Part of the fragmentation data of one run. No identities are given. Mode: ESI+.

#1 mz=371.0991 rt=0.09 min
285.0097	100
355.0703	44
266.9989	34
281.0536	6
299.0628	5
268.9775	5
149.0447	5
104.1273	3
192.1220	2

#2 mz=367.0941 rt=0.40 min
308.9493	100
340.0764	61
349.2414	61
323.0467	18
205.0204	17
137.0166	17
148.9446	15
236.9992	15
317.1592	15
279.1890	15
111.0017	14
191.1316	14
263.1794	13
219.0861	12
220.9806	12
295.0019	12
195.0889	10
307.3675	10
294.1946	10
309.7583	10
268.1072	9
260.7668	9

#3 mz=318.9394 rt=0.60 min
300.9743	100
259.0386	18
221.0352	13
277.0845	13
249.1803	9
274.1182	8
261.2509	8
274.9781	6
186.8876	6
273.2134	6
251.2344	5
178.2064	5
106.1301	5
260.0216	5
277.9737	4
233.0517	4
198.9825	4
303.2786	4
245.0534	3
202.9689	3
183.0354	2
215.2613	2

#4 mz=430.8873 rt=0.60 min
320.9398	100
318.8971	98
343.1496	67
340.9663	47
414.0926	46
404.1051	39
349.1483	36
341.9244	34
299.0248	31
412.4768	30
209.0072	24
413.2614	23
335.0715	22
172.8560	22
253.2368	20
283.2195	20
315.1318	18
359.9853	16
373.1823	16
371.9691	14
388.2021	14
324.9699	12

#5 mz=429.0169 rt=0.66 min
341.0417	100
318.9486	55
359.0984	40
371.0614	25
411.1777	18
384.9132	18
253.2353	14
412.1998	14
270.2470	14
401.9263	13
271.2654	12
209.0142	12
326.3938	11
366.0222	10
308.1606	10
355.0719	9
419.8171	8
258.8279	8
204.0641	6
239.0703	6
344.8838	6
313.0721	5

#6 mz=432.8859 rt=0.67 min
415.1881	100
321.0075	63
322.9699	38
416.3314	32
373.0414	24
414.0838	24
389.1198	22
396.6891	18
369.3991	18
293.2382	16
141.0157	16
318.9225	16
124.8490	15
344.2259	15
208.7750	14
146.0666	13
296.7438	12
149.0547	10
387.2067	8
342.1158	6
384.9269	6
210.9722	6

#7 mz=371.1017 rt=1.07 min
355.0616	100
259.1292	31
128.9820	10
241.1229	9
147.0374	6
353.1313	5
311.1679	4
290.0884	2
311.9140	2

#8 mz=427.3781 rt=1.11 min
269.1620	100
315.3783	24
287.2495	22
185.1494	17
128.9713	16
328.9426	16
409.0764	11
203.0617	10
383.4738	8
110.9441	7
295.2192	6
410.3166	6
367.1281	4
306.8596	4
381.2523	3
329.9838	3
283.0351	2
242.0545	2
343.0828	2
157.0698	2
297.2364	2
345.0252	2

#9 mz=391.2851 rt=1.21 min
148.9173	100
279.1267	80
113.0291	28
166.9070	18
261.1833	12
71.0432	11
277.7126	5
259.8033	3
373.3054	3
328.0898	2

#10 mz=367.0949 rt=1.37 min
309.0494	100
340.1274	70
350.1216	18
349.3260	16
321.3110	13
289.1487	11
279.2715	8
306.6991	6
321.9554	6
281.1620	5
243.0712	5
303.1558	5
195.0825	4
122.9449	4
270.2101	4
171.1479	4
323.1348	4
163.1165	4
221.0469	4
297.6830	4
267.1607	3
181.0981	3

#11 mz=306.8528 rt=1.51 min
306.8521	100
226.8863	18
164.9315	10
186.0660	5
123.0970	5
150.1886	4

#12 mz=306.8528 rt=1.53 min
289.2292	100
247.2328	38
231.0458	27
176.8913	14
169.0935	14
149.1702	14
197.2156	12
126.9982	11
225.0523	10
265.1701	8
263.0588	7
123.1492	6
278.8849	5
128.8706	5

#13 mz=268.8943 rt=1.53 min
251.1864	100
137.0319	14
181.1316	13
158.9043	11
213.0416	10
197.1285	9
233.2809	8
223.1531	6
191.1497	6
123.0714	5
141.1046	4
135.0651	3
219.2426	3
237.1990	2

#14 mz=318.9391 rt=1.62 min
300.9932	100
258.9597	18
255.2036	10
256.2657	8
245.2797	7
289.2620	7
275.0323	6
278.8359	6
139.1747	6
203.2524	5
261.1830	4
163.1882	4
136.9884	3
99.0956	3
123.0950	2

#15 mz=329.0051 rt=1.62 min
253.0865	100
250.9892	27
311.2122	13
209.1922	11
312.2459	8
297.3134	7
251.8932	7
255.3033	5
138.0516	4
98.9079	4
247.1263	4
210.2070	3
284.2826	3
271.1729	3
177.0345	3
197.0714	2
201.1962	2

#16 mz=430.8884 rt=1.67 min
320.9830	100
413.2029	54
208.9405	54
343.0825	48
211.0778	46
342.1976	33
421.8306	21
319.0403	19
321.8712	16
284.9643	14
311.2842	11
389.1653	9
361.2641	9
414.3742	9
385.4515	9
272.2496	7
393.3907	7
161.0574	7
365.1912	7
387.9627	7
386.9232	7
371.1583	7

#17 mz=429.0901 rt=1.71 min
340.9830	100
318.9507	83
358.9684	35
402.1817	27
411.2223	18
342.1322	11
346.9086	11
393.3673	10
329.0369	9
371.0721	9
325.2076	9
365.1894	7
343.1793	7
384.9617	7
387.1786	6
398.9759	6
209.0399	6
412.2144	6
281.1560	5
291.0349	5
271.2555	5
331.1155	5

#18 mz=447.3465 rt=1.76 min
431.1908	100
289.2466	65
307.2219	49
430.0565	44
141.0973	34
85.0538	16
341.2678	15
428.8286	15
99.0894	14
411.4711	14
83.0541	13
387.0842	11
403.1523	9
287.7708	8
328.1524	8
421.7921	8
365.2824	7
401.3322	6
300.2380	6
384.4349	6
148.9829	6
343.0408	5

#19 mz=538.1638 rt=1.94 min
521.1711	100
505.1339	42
520.1381	19
281.2251	13
282.0823	12
478.9461	10
529.9324	8
298.7636	6
495.0187	6
474.8433	6
251.0876	4
291.0880	4
299.7319	4
301.3196	4
283.2874	3
434.3976	3
446.0537	3
443.0508	3
364.3088	3

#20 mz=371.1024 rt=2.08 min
355.2201	100
259.2452	33
268.3183	17
147.0180	13
128.9231	11
353.3032	7
241.0960	5
310.9364	4
335.3147	3
110.9831	3
258.0180	3
132.9679	2
313.2643	2

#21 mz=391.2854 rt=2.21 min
149.0466	100
279.1946	86
113.0770	31
167.0094	23
261.1301	10
373.2587	4
331.2813	4
374.1138	3
336.0949	3
354.8596	2
149.9085	2
347.3315	2
333.1953	2

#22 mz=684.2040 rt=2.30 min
429.1426	100
355.1531	14
567.1852	14
658.6498	13
295.1607	13
341.1782	11
445.1768	10
650.3430	9
631.4979	6
517.7374	4
359.1682	4
620.0827	4
487.9387	4
561.6857	4
557.0791	4
642.2634	3
665.6932	3

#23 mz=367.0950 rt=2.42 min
309.0128	100
349.1215	51
340.1736	33
306.9569	13
293.2619	6
253.1711	5
268.9851	5
305.3292	4
325.1195	4
307.7725	4
350.0136	4
283.1425	3
335.3108	3
333.2990	3
189.2442	2
322.9359	2

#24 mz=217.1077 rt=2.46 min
199.1640	100
173.0511	77
154.9931	46
157.0328	21
128.9725	8
130.0528	7
176.0894	5
157.9997	4

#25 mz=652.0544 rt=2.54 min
449.0602	100
635.4990	27
533.2120	21
406.2171	14
369.1197	7
571.0829	6
319.0145	6
554.1740	6
441.4284	5
341.3619	4

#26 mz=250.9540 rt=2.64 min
233.1278	100
175.0309	44
205.1671	30
207.1901	18
113.0302	17
223.2128	13
114.9354	12
195.0361	11
215.1664	11
151.0781	10
123.0991	9
153.1241	8
107.0016	8
193.1478	8
169.0655	7
234.1732	7
219.2671	5
191.1272	5
163.0922	5
236.2303	5
136.9804	5
206.1847	4

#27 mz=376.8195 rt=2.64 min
359.2147	100
358.2400	36
331.1872	32
297.0704	25
332.3524	15
256.0851	14
313.2350	12
195.0744	11
341.2801	11
271.2733	9
302.2816	9
260.9804	8
295.3110	8
122.8974	8
333.2648	8
180.0935	8
314.1963	8
232.9953	7
349.1522	6
255.2469	6
168.0231	5
254.2208	5

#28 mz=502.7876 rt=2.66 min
485.1554	100
494.0188	68
457.3177	56
484.3661	54
377.3319	49
439.2816	38
486.1955	36
459.2015	33
309.1408	31
494.9437	27
456.4242	27
458.1650	26
422.0733	25
405.0948	24
355.1962	24
447.2480	23
429.0104	22
466.4719	22
440.3439	21
460.2235	21
360.1471	21
379.2999	18

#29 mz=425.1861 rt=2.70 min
160.0429	100
335.1058	37
367.1319	26
217.0644	18
208.0974	12
232.0628	9
249.7412	5
395.3036	5
129.0469	4
201.1008	4

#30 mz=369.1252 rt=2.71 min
162.0387	100
219.0594	43
160.0429	30
337.1028	25
161.0466	16
222.0378	16
116.0706	10
218.0679	10
217.0644	10
176.0710	9
208.0970	8
203.0817	7
236.0530	7
319.0908	6
202.0333	5
234.0579	5
90.0548	4
220.0435	4
116.0331	4
221.0468	3
91.0544	3
174.0392	3

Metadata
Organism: Homo sapiens
Mass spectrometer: LTQ Orbitrap Velos
Preparation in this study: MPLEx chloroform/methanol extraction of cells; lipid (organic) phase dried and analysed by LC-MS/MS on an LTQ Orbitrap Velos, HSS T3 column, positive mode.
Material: primary lung fibroblasts
Treatment: mock infection (no virus)
Time: 36 h
Method: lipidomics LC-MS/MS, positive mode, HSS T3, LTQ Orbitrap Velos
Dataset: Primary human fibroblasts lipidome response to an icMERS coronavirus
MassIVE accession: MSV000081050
